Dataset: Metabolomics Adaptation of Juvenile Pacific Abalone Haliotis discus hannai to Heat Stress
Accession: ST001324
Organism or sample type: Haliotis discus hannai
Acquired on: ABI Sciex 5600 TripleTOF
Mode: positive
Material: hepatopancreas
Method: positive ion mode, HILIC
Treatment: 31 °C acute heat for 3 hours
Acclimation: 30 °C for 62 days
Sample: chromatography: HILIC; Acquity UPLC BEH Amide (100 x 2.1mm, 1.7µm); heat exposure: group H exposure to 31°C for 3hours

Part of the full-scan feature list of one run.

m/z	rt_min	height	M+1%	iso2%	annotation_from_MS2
198.171	0.42	2.8e4	-	-
215.198	0.46	3.4e4	-	-
533.253	0.52	4.3e5	36	6
593.273	0.54	1.1e5	34	-
549.247	0.54	5.8e4	-	-
584.420	0.54	2.9e4	56	15
338.341	0.54	2.8e4	-	-
641.419	0.55	1.1e6	41	-
581.397	0.55	4.2e5	40	5
280.264	0.55	4.1e5	-	-
283.282	0.55	4.0e5	-	-
659.428	0.55	3.6e5	36	7	C42H59O6+
551.264	0.55	1.6e5	38	7
284.294	0.55	7.5e4	-	-
550.277	0.55	6.6e4	-	-
265.252	0.55	6.4e4	-	-
658.421	0.55	5.8e4	-	-
263.236	0.55	5.6e4	19	-
599.407	0.56	6.6e4	-	-
399.251	0.56	5.8e4	-	-
425.267	0.56	5.7e4	-	-
379.283	0.56	5.5e4	-	-
377.266	0.56	5.1e4	23	-
321.206	0.56	3.5e4	30	-
254.246	0.56	3.5e4	-	-
657.410	0.56	2.8e4	-	-
296.257	0.57	1.6e5	-	-	C18H34NO2+
444.329	0.57	5.8e4	30	-
353.267	0.57	4.4e4	22	-
278.246	0.57	4.2e4	-	-
351.251	0.57	3.9e4	-	-
359.221	0.57	3.9e4	-	-
293.185	0.59	1.2e5	-	-
383.242	0.59	7.6e4	-	-
460.267	0.59	6.3e4	28	-
298.272	0.59	4.2e4	22	-
197.116	0.59	3.9e4	-	-
307.189	0.59	3.0e4	-	-
415.210	0.60	7.8e5	21	-
432.236	0.60	1.9e5	-	-
488.356	0.60	4.6e4	-	-
119.084	0.60	3.0e4	-	-
387.178	0.61	1.5e6	23	-
404.206	0.61	3.1e5	-	-	C22H30NO6+
120.080	0.61	1.3e5	-	-
180.100	0.61	1.3e5	-	-
105.068	0.61	6.4e4	-	-
267.121	0.61	5.3e4	-	-
395.277	0.61	3.8e4	28	-
237.147	0.61	3.7e4	-	-
245.185	0.62	3.8e5	13	-
146.117	0.62	3.3e5	-	-
86.096	0.62	1.5e5	-	-
332.196	0.62	4.9e4	-	-
599.409	0.63	3.6e5	41	-
617.418	0.63	1.3e5	44	10	C40H57O5+
581.397	0.63	1.0e5	43	-
164.073	0.63	9.4e4	-	-
277.158	0.63	9.0e4	-	-
616.410	0.63	5.8e4	-	-
122.095	0.63	4.8e4	-	-	C8H12N+
132.101	0.63	4.4e4	-	-
72.080	0.63	3.1e4	-	-
231.169	0.64	2.0e5	12	-	C11H23N2O3+
567.258	0.64	1.3e5	39	8
251.138	0.64	1.1e5	15	3
576.407	0.64	3.2e4	-	-
313.273	0.65	1.9e6	18	2	C19H37O3+
237.123	0.65	7.1e5	12	-	C12H17N2O3+
120.079	0.65	2.1e5	-	-
723.515	0.65	1.2e5	38	11
740.541	0.65	7.4e4	44	-
745.495	0.65	6.8e4	43	10
263.141	0.65	6.4e4	-	-
369.225	0.65	4.5e4	-	-
705.502	0.65	3.5e4	47	-
551.502	0.65	2.9e4	-	-
687.492	0.67	4.2e4	38	8
202.084	0.67	4.1e4	-	-
309.180	0.68	1.4e5	-	-
565.243	0.68	1.2e5	41	-
227.175	0.69	1.6e5	11	-
316.222	0.69	1.5e5	18	-	C15H30N3O4+
336.190	0.69	3.7e4	12	-
127.031	0.69	3.0e4	-	-
217.154	0.70	5.4e5	12	-	C10H21N2O3+
203.138	0.72	1.3e6	8	-
86.096	0.72	2.8e5	5	-
145.096	0.72	3.5e4	-	-
334.284	0.72	2.8e4	-	-
302.207	0.73	3.1e5	-	-
221.094	0.73	1.7e5	-	-
213.159	0.73	1.4e5	-	-
625.263	0.73	6.7e4	38	10
196.096	0.74	1.8e5	10	-
144.047	0.74	1.4e5	-	-
136.075	0.74	7.8e4	-	-
137.059	0.74	4.8e4	-	-
189.123	0.75	5.2e5	8	-
72.081	0.75	1.9e5	-	-
247.165	0.76	5.9e5	10	-	C11H23N2O4+
217.155	0.76	3.6e5	12	-	C10H21N2O3+
146.116	0.76	1.1e5	-	-
319.226	0.76	1.0e5	-	-
229.153	0.76	8.4e4	-	-
288.190	0.76	6.0e4	15	-
301.216	0.76	4.8e4	-	-
237.123	0.76	4.3e4	-	-
199.143	0.76	3.5e4	-	-
589.245	0.78	5.5e5	-	-
132.101	0.78	2.7e5	7	-
267.133	0.78	2.3e5	13	-
321.243	0.78	1.7e5	19	-
316.223	0.78	9.8e4	-	-
317.210	0.78	6.4e4	-	-
143.117	0.78	6.1e4	-	-
104.069	0.78	6.0e4	-	-
138.090	0.78	4.9e4	-	-
275.201	0.78	4.3e4	-	-
413.290	0.78	3.8e4	-	-
395.279	0.78	3.8e4	-	-
593.273	0.78	3.2e4	44	-
291.194	0.78	2.9e4	-	-
535.270	0.79	4.4e6	-	-
233.149	0.79	1.3e6	10	-
136.075	0.79	1.5e5	-	-
134.081	0.79	9.5e4	-	-
243.170	0.79	7.0e4	-	-
366.201	0.79	5.8e4	19	-
173.127	0.79	3.7e4	-	-
337.237	0.79	3.5e4	-	-
551.262	0.79	3.4e4	29	-
201.123	0.79	3.0e4	-	-
534.261	0.80	1.0e5	-	-
198.148	0.80	7.5e4	-	-
116.070	0.80	3.4e4	-	-
550.255	0.80	3.1e4	-	-
433.243	0.81	1.8e5	22	-
387.260	0.82	2.9e6	19	2	C18H35N4O5+
339.134	0.82	5.8e5	-	-
298.211	0.82	1.3e5	-	-
409.241	0.82	7.3e4	22	-	C18H34N4NaO5+
773.512	0.82	4.0e4	39	-	C36H69N8O10+
120.079	0.82	3.2e4	-	-
100.075	0.84	1.0e5	-	-
185.127	0.84	3.0e4	-	-
274.274	0.85	3.0e7	14	1
256.261	0.85	4.3e4	-	-
304.185	0.85	4.2e4	14	-
219.133	0.86	1.2e5	9	-
273.435	0.86	2.8e4	-	-
508.324	0.87	1.4e5	18	7
171.057	0.87	5.3e4	-	-
318.299	0.88	5.8e5	20	2
205.118	0.88	5.8e4	8	-
253.117	0.89	4.0e4	-	-
502.286	0.90	4.5e4	29	7
362.325	0.90	3.6e4	22	-
246.242	0.91	9.3e4	11	-
277.179	0.99	6.3e4	21	-	C17H25O3+
589.242	1.00	2.5e5	39	-
123.054	1.00	2.4e5	9	-
534.259	1.04	9.5e4	-	-
219.132	1.04	4.4e4	-	-
535.270	1.05	2.7e6	31	6
175.106	1.06	5.4e4	8	-
274.274	1.07	2.1e6	16	2
191.101	1.09	1.3e5	-	-
239.148	1.10	2.9e4	18	-
318.299	1.13	4.9e4	20	-
120.064	1.13	3.2e4	-	-
161.091	1.14	8.7e4	7	-
387.258	1.16	2.5e5	18	3	C18H35N4O5+
339.132	1.16	3.3e4	29	4
533.253	1.17	5.4e4	-	-
290.169	1.17	3.3e4	-	-	C12H24N3O5+
260.160	1.20	6.5e4	-	-
551.262	1.24	3.5e4	-	-
277.179	1.24	3.1e4	22	-
587.228	1.26	6.4e5	-	-
187.107	1.27	6.9e4	10	-
235.128	1.27	5.6e4	13	-
134.080	1.27	3.0e4	8	-
290.268	1.29	9.1e4	19	3
205.117	1.29	4.9e4	-	-
588.231	1.33	2.5e5	-	-
147.075	1.33	6.4e4	-	-	C5H11N2O3+
282.118	1.33	5.2e4	-	-	C11H16N5O4+
201.122	1.33	3.6e4	12	-
246.144	1.39	4.1e4	14	-	C10H20N3O4+
177.086	1.41	1.7e5	6	2
537.249	1.42	1.3e5	35	8
274.176	1.46	1.4e5	15	-	C12H24N3O4+
72.080	1.46	6.9e4	5	-
117.101	1.46	2.9e4	-	-
535.270	1.53	2.6e6	32	6
534.260	1.55	1.0e5	-	-
173.091	1.57	6.9e4	9	-
221.112	1.59	1.5e5	10	2
203.101	1.59	7.5e4	8	-
74.059	1.59	5.7e4	4	-
591.223	1.60	6.2e4	40	10
533.253	1.62	6.3e4	-	-
589.241	1.63	4.8e5	32	-
144.065	1.63	7.8e4	-	-
161.091	1.63	5.6e4	7	-
290.267	1.63	4.0e4	19	2
250.092	1.65	4.4e4	12	-	C10H12N5O3+
191.101	1.66	2.8e4	-	-
298.095	1.67	2.9e5	11	-	C11H15N5O3S [M+H]+
255.132	1.67	3.7e4	14	-
136.060	1.67	3.0e4	8	-
127.049	1.68	3.0e4	-	-
537.248	1.69	7.8e4	33	7
260.160	1.69	4.7e4	13	-	C11H22N3O4+
587.227	1.72	7.0e5	37	-
1173.447	1.72	5.8e4	74	45
339.251	1.76	4.4e4	24	3
198.147	1.78	3.6e4	-	-
227.175	1.80	1.5e5	13	-
126.054	1.80	3.6e4	-	-
128.069	1.80	3.4e4	8	-
204.086	1.80	3.1e4	-	-
186.075	1.81	1.1e5	-	-
215.174	1.81	4.1e4	-	-
591.221	1.84	1.3e5	34	7
154.052	1.88	2.8e5	4	4
522.378	1.90	8.3e5	27	4
520.363	1.94	6.0e5	28	-
589.207	1.94	1.6e5	39	-
500.392	1.94	1.0e5	27	-
207.096	1.98	8.1e4	8	-
498.376	1.98	4.6e4	30	-
806.567	1.99	1.2e5	50	-	PC 38:6, C46H80NO8P [M+H]+
802.534	1.99	3.9e4	43	-
808.582	2.00	9.1e4	44	-
780.552	2.01	6.1e5	43	-
778.535	2.01	3.5e4	46	-
494.345	2.02	3.3e4	33	-
522.377	2.04	4.7e5	29	5
752.521	2.05	1.7e5	45	-	C40H76NNaO8P+
174.050	2.05	5.2e4	-	-
520.362	2.06	3.6e5	26	-
754.535	2.06	2.2e5	39	-
474.376	2.07	8.0e4	22	-
137.044	2.07	3.3e4	-	-
756.549	2.09	7.0e4	36	-	PC 34:3, C42H78NO8P [M+H]+
726.505	2.10	9.6e4	40	-	C40H72NO8P [M+H]+
313.273	2.12	9.9e5	19	2
485.285	2.12	2.0e5	24	-
507.268	2.12	1.2e5	22	-
806.567	2.12	9.4e4	47	-
728.519	2.12	5.8e4	40	-	PC 32:3, C40H74NO8P [M+H]+
969.563	2.12	4.4e4	50	15
991.547	2.12	2.8e4	49	16
467.275	2.13	1.2e5	23	4
449.265	2.13	7.1e4	28	-
704.520	2.13	3.1e4	44	-	PC 30:1, C38H74NO8P [M+H]+
780.552	2.14	4.4e5	44	-
539.263	2.14	3.1e4	39	10
752.521	2.17	1.2e5	44	-
678.504	2.18	6.0e4	38	9	PC 28:0, C36H72NO8P [M+H]+
758.565	2.19	2.7e4	43	-	PC 34:2, C42H80NO8P [M+H]+
726.503	2.20	5.4e4	45	-	C40H72NO8P [M+H]+
732.550	2.22	3.8e4	40	-
591.221	2.25	3.1e4	38	-
136.061	2.28	2.4e5	6	-
252.109	2.29	6.7e5	9	1
200.102	2.29	4.6e4	-	-
201.086	2.29	3.6e4	9	-
218.112	2.29	3.6e4	10	-	C8H16N3O4+
230.247	2.32	1.9e5	11	-
313.273	2.33	1.1e6	17	2
485.285	2.33	2.8e5	21	4
467.275	2.33	2.0e5	20	4
507.268	2.33	1.7e5	21	5	C22H45NaO9P+
449.265	2.33	1.1e5	21	5
969.564	2.33	5.9e4	45	12
991.546	2.33	5.3e4	47	15
454.344	2.35	4.0e4	14	-
198.147	2.35	3.1e4	-	-
453.342	2.39	1.4e5	-	-
184.063	2.39	3.5e4	7	-	C5H14NO4S+
569.273	2.44	3.7e4	31	7
345.034	2.47	2.5e5	9	4
467.277	2.47	1.7e5	20	-
485.287	2.47	1.0e5	23	5
449.265	2.47	9.3e4	-	-
313.272	2.47	6.8e4	21	-
507.268	2.47	6.6e4	23	4
252.986	2.47	5.1e4	7	4
367.015	2.47	4.2e4	12	5
623.248	2.48	4.0e4	34	9
476.370	2.49	4.0e4	28	-
454.387	2.51	3.4e5	27	6
474.357	2.51	1.8e5	26	-	C29H48NO4+
452.371	2.51	5.7e4	-	-
136.062	2.52	3.1e5	5	-
450.355	2.53	6.2e4	29	-
448.340	2.54	4.4e5	26	-
440.371	2.54	5.2e4	28	-	C26H50NO4+
426.357	2.56	7.5e5	24	-	CAR 18:1, C25H47NO4 [M+H]+
446.325	2.56	4.1e5	26	-
428.371	2.56	2.1e5	25	4
257.111	2.56	4.4e4	-	-	C11H17N2O5+
297.104	2.57	4.2e4	13	-
424.340	2.58	2.5e5	25	-
113.034	2.58	1.4e5	-	-
414.356	2.58	8.1e4	24	4	CAR 17:0, C24H47NO4 [M+H]+
621.231	2.58	7.9e4	43	-
245.075	2.58	2.8e4	12	-
400.342	2.59	1.2e6	22	3	CAR 16:0, C23H45NO4 [M+H]+
412.340	2.59	2.8e4	32	-	CAR 17:1, C24H45NO4 [M+H]+
422.325	2.60	2.7e5	27	-
454.345	2.60	3.6e4	18	-
420.309	2.61	3.9e5	24	-
398.326	2.61	2.2e5	26	-
386.325	2.63	1.2e5	23	3
204.085	2.63	5.8e4	-	-
236.111	2.63	5.8e4	-	-
396.309	2.63	4.4e4	25	-	C23H42NO4+
105.069	2.65	9.6e4	9	-
122.095	2.65	4.2e4	9	-
433.377	2.66	6.4e4	-	-
500.391	2.66	4.9e4	29	7
137.045	2.67	3.2e6	4	-
372.310	2.67	5.5e5	22	3
159.026	2.67	1.3e5	5	-
394.294	2.67	5.1e4	30	-
273.083	2.67	3.8e4	-	-	C10H9N8O2+
279.168	2.67	3.2e4	-	-
370.293	2.68	1.1e5	-	-	CAR 14:1, C21H39NO4 [M+H]+
114.065	2.68	8.4e4	8	-
110.034	2.68	3.0e4	-	-
404.141	2.69	8.4e4	22	-
371.264	2.69	5.6e4	-	-
119.034	2.69	4.7e4	-	-
268.103	2.70	3.3e6	10	1
136.060	2.70	2.6e5	-	-
576.400	2.70	1.4e5	33	8
368.278	2.70	5.7e4	24	-	C21H38NO4+
311.243	2.70	2.8e4	-	-
126.126	2.70	2.8e4	-	-
358.294	2.71	6.2e4	24	3
299.243	2.71	5.8e4	-	-
598.382	2.71	3.1e4	36	11	C30H58NNaO7P+
258.180	2.71	3.0e4	-	-
572.369	2.72	1.3e6	29	8	C28H56NNaO7P+
550.385	2.72	6.6e5	28	4	C28H57NO7P+
548.368	2.73	1.6e5	31	-
570.354	2.74	4.6e6	30	-
366.261	2.74	1.2e5	-	-
568.337	2.74	1.1e5	36	-	C28H52NNaO7P+
1139.702	2.74	3.6e4	63	46
544.339	2.75	6.7e6	28	7	C26H52NNaO7P+
344.278	2.75	1.2e5	-	-
1113.683	2.75	1.1e5	73	38
566.319	2.75	3.2e4	29	-
132.100	2.76	1.6e5	7	-
556.337	2.76	1.1e5	38	-	C27H52NNaO7P+
1111.669	2.76	3.7e4	75	-
1085.653	2.77	1.7e5	62	58
184.072	2.77	4.5e4	5	-
342.261	2.77	3.4e4	36	-
542.323	2.79	1.0e7	27	-	C26H50NNaO7P+
522.355	2.79	2.9e6	23	4	C26H53NO7P+
1083.640	2.79	2.3e5	59	-
1063.670	2.79	1.1e5	59	40
564.303	2.79	3.4e4	-	-
534.354	2.80	3.7e4	37	-	C27H53NO7P+
1061.656	2.80	3.3e4	52	-
330.263	2.81	3.5e5	21	3
576.400	2.81	5.2e4	27	-
144.079	2.81	4.3e4	-	-
520.338	2.82	2.8e6	24	-
496.339	2.82	9.7e5	23	5	C24H51NO7P+
508.337	2.82	1.4e5	29	12
533.322	2.82	3.5e4	-	-
492.342	2.82	3.4e4	32	-
530.320	2.83	3.4e4	38	-
518.323	2.84	3.3e6	22	-	C24H50NNaO7P+
550.385	2.84	4.5e5	26	5
466.328	2.84	5.2e4	28	-
516.308	2.85	3.2e6	24	-
494.323	2.85	1.1e6	24	-
570.354	2.85	1.1e6	34	21
568.338	2.85	3.8e4	28	-
1033.620	2.85	3.5e4	61	-
361.271	2.85	3.1e4	-	-
544.338	2.86	3.1e6	25	6	C26H52NNaO7P+
502.292	2.86	8.0e5	26	-
137.045	2.86	3.1e5	6	-
548.369	2.86	2.6e5	30	-
528.307	2.86	8.3e4	34	-	C25H48NNaO7P+
361.274	2.86	4.6e4	36	-
482.323	2.87	3.0e5	26	4
536.369	2.87	8.2e4	24	-
492.305	2.87	5.2e4	32	-
556.337	2.87	4.5e4	32	-	LPC 21:5, C29H50NO7P [M+H]+
316.248	2.88	4.7e4	16	-
